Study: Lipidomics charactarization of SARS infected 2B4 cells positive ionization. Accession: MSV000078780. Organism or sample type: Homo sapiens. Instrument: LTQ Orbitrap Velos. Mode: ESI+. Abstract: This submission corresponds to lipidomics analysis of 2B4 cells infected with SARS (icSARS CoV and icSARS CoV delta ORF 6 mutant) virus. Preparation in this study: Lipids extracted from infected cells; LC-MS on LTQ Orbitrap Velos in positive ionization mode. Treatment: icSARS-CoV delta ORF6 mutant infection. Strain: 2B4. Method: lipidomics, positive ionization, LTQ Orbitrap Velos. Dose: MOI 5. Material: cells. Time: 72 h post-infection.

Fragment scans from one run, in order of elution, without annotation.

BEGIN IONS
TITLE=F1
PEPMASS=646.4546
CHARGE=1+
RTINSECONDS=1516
628.5141 100
132.0410 83
629.3910 46
590.2405 38
611.4061 21
610.5157 18
637.5428 18
437.4190 12
627.6010 12
184.0187 9
END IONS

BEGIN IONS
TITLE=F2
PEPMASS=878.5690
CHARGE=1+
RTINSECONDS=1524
860.5732 100
568.2979 62
861.6281 22
842.8111 19
693.6370 15
594.5607 15
862.9621 12
834.5831 10
577.6247 9
184.0484 9
END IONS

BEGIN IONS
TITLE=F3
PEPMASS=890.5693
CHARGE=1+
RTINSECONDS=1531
872.5697 100
834.4923 21
873.5776 17
705.5286 16
861.5905 15
631.5471 13
854.6724 11
609.5663 11
630.5502 11
855.5909 10
END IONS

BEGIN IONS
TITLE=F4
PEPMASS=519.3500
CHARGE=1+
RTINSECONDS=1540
462.3001 100
463.2368 54
461.3658 16
444.2905 13
445.2908 7
500.3235 7
501.3239 5
406.2255 4
388.2255 3
407.2275 2
END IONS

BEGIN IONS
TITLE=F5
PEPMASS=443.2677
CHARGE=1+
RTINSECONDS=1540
387.1911 100
425.2875 5
388.1610 4
386.3872 2
331.1398 2
298.2643 2
426.2981 1
END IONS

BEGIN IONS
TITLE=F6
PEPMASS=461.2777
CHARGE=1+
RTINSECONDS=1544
405.1837 100
387.2050 26
443.2550 21
405.8440 4
331.1175 3
425.2743 2
355.1921 1
END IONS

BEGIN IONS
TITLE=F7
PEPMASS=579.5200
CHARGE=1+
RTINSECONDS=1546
266.1744 100
265.1588 78
240.1560 53
239.1523 45
267.1695 36
322.2214 34
505.4670 21
248.1616 19
321.2207 19
504.4788 17
END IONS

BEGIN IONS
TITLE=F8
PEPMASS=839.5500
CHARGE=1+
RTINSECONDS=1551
654.5679 100
822.4904 65
821.5829 27
574.3243 24
573.3505 14
579.5449 12
626.5090 9
653.6153 9
184.0164 7
706.3672 6
END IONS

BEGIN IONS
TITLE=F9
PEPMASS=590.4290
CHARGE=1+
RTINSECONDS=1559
573.3958 100
476.2609 28
572.4430 22
303.1452 17
314.3292 11
420.2100 11
534.4545 10
313.3005 8
449.3957 7
475.3430 7
END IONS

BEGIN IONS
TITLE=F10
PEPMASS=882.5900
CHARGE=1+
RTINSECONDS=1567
864.5098 100
622.4796 44
623.5537 24
282.9719 17
865.5504 17
854.6594 16
603.4930 12
286.9401 12
184.0588 10
846.7098 9
END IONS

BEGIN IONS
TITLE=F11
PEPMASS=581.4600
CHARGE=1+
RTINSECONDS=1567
270.2649 100
271.2399 37
563.4617 19
562.4797 18
337.1649 7
371.0200 5
525.3075 5
338.1652 3
281.1065 2
237.0758 1
END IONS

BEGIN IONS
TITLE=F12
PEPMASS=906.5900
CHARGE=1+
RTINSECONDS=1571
889.4332 100
888.4919 73
877.7109 42
850.5071 27
863.5569 23
870.6120 20
645.5895 18
651.6346 17
802.6684 16
871.8093 15
END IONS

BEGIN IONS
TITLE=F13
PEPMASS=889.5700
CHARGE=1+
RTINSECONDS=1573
629.5460 100
628.5562 28
627.5536 19
871.5791 11
342.2567 4
343.2476 4
872.5394 4
341.3287 3
860.6353 3
344.2080 3
END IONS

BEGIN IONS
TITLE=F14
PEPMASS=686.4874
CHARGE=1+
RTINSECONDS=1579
228.1400 100
669.4420 55
459.2829 26
403.1844 15
175.0711 8
193.1002 7
613.4033 5
347.1456 4
211.1093 4
630.4425 2
END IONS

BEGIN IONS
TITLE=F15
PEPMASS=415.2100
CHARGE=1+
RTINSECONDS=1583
119.0474 100
295.0574 27
299.1859 12
359.2248 11
126.9674 7
277.0311 7
397.2285 6
133.0055 5
279.0792 4
313.1957 4
END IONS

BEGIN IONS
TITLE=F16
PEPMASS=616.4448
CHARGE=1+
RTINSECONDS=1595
598.3808 100
599.3584 46
341.2924 42
607.6302 32
327.2235 29
342.3434 28
581.5369 18
328.2710 17
560.3840 17
460.2762 16
END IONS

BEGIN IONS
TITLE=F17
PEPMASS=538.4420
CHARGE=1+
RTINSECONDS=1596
538.4365 100
520.4249 49
270.2372 30
521.3911 22
288.2532 7
295.1602 5
356.2108 3
271.1947 3
522.0676 1
412.2543 1
END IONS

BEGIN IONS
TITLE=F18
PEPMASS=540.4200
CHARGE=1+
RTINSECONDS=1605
540.4232 100
522.4002 66
270.2351 48
521.4449 28
484.3376 22
271.2258 13
523.3969 12
288.2404 11
358.2014 6
344.2294 4
END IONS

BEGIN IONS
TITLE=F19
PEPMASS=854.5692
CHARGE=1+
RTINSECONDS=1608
544.3331 100
655.5623 84
836.6060 81
259.0932 68
184.0042 38
837.5078 34
799.4437 13
794.5563 12
669.6055 12
819.4890 12
END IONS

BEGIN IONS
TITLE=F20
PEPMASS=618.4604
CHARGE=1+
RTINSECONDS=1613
600.4396 100
531.2975 65
601.3543 53
279.2079 51
265.1891 39
342.2694 30
343.3412 28
335.2040 26
363.1468 20
341.2590 18
END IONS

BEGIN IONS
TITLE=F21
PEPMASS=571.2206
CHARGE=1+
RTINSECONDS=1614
554.0505 100
515.3116 16
197.1250 16
339.9684 11
552.5317 7
514.3577 6
562.8338 5
554.6858 5
459.2779 2
535.2864 2
END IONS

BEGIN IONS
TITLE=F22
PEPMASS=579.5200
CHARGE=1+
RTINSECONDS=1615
270.2374 100
562.4613 37
579.5258 22
337.1680 9
270.9681 6
266.2348 3
487.2923 3
523.3155 3
237.0980 3
265.1909 3
END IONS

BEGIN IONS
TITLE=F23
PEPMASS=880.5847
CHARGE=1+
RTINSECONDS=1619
862.4700 100
570.2819 74
793.4780 39
863.3348 38
621.5884 36
184.0513 13
824.6034 12
605.7693 12
283.0197 11
845.6453 11
END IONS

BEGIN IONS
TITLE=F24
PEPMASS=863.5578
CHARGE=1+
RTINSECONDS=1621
678.5342 100
845.6047 59
511.3777 23
603.5438 23
510.4673 18
652.5263 16
649.5328 9
834.5019 9
677.6032 8
846.5797 7
END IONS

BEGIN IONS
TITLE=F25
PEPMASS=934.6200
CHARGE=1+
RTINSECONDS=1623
674.4671 100
916.6266 40
286.9488 15
282.9652 15
673.5897 10
749.5438 10
898.8377 9
878.6458 9
652.6512 9
676.5014 8
END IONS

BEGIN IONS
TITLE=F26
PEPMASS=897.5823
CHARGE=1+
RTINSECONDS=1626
897.5848 100
259.1048 96
639.3935 11
203.0215 9
637.5042 6
679.4183 5
188.0046 4
260.1209 3
841.5103 2
583.3382 1
END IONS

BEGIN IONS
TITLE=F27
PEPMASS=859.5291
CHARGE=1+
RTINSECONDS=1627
283.0173 100
184.0722 65
207.9967 20
577.5155 18
674.5184 6
259.1690 4
265.0067 4
609.5767 4
342.7612 3
782.2205 3
END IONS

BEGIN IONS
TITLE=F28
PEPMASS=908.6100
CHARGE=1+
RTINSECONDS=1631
890.5615 100
648.5611 83
879.5010 56
650.5831 40
891.5955 23
647.6414 18
712.5374 18
649.6021 17
628.5911 17
283.0135 14
END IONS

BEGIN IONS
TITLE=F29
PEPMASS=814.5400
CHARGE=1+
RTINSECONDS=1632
629.5300 100
628.5695 16
627.5692 11
796.5565 9
630.2346 5
184.0036 3
603.5645 3
778.5538 1
673.4583 1
716.5662 1
END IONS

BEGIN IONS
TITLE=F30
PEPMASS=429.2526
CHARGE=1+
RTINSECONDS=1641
429.2521 100
373.1900 54
317.1281 11
359.0261 2
98.9836 1
341.0157 1
133.0638 1
328.2300 1
149.0440 1
END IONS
